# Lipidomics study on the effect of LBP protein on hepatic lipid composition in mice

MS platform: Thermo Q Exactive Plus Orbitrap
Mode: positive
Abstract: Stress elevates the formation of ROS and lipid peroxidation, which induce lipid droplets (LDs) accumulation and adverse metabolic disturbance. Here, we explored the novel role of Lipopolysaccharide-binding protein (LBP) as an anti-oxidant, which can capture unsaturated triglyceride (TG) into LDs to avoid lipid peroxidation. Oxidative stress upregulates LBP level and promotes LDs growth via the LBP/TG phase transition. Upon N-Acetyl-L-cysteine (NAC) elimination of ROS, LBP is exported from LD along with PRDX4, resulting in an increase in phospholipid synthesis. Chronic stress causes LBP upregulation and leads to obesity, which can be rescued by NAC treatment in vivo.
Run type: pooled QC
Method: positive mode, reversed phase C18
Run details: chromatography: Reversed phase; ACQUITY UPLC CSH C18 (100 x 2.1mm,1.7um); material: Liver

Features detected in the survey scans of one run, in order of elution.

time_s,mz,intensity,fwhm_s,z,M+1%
710,800.651,1.3e7,6,1,47
710,591.495,8.3e6,5,1,43
710,646.577,2.5e6,9,-,-
710,775.669,2.5e6,5,-,-
710,838.628,1.9e6,7,1,59
711,551.502,2.8e6,7,1,33
711,629.548,2.3e6,5,-,-
711,1404.167,1.9e6,8,1,108
711,954.720,1.5e6,4,-,-
712,851.637,5.2e6,7,1,67
712,814.108,3.5e6,7,-,-
712,1242.505,1.2e6,5,-,-
713,203.668,1.3e7,7,-,-
713,203.674,9.3e6,7,-,-
713,814.757,6.1e6,5,-,-
713,301.229,2.0e6,19,-,-
713,795.673,1.3e6,3,-,-
714,586.540,6.8e6,6,1,42
714,842.663,5.0e6,11,1,46
715,946.717,1.6e7,6,1,62
715,1600.343,1.3e7,6,1,109
715,691.604,1.7e6,6,-,-
715,383.330,8.6e5,34,-,-
716,1575.331,7.4e6,6,1,68
716,819.694,6.4e6,8,1,62
716,892.678,4.9e6,6,1,51
716,361.273,4.8e6,6,1,27
716,683.499,3.7e6,6,1,46
716,287.236,2.9e6,6,-,-
716,732.584,2.2e6,15,-,-
716,808.622,9.4e5,14,-,-
718,627.534,3.4e6,6,1,53
718,301.224,2.6e6,11,-,-
718,825.622,2.0e6,9,1,59
718,788.080,1.5e6,5,-,-
719,782.605,9.2e6,7,1,48
719,595.529,7.9e6,6,1,38
719,714.603,7.2e6,7,1,54
719,1212.034,5.7e6,6,1,75
719,664.457,1.4e6,22,-,-
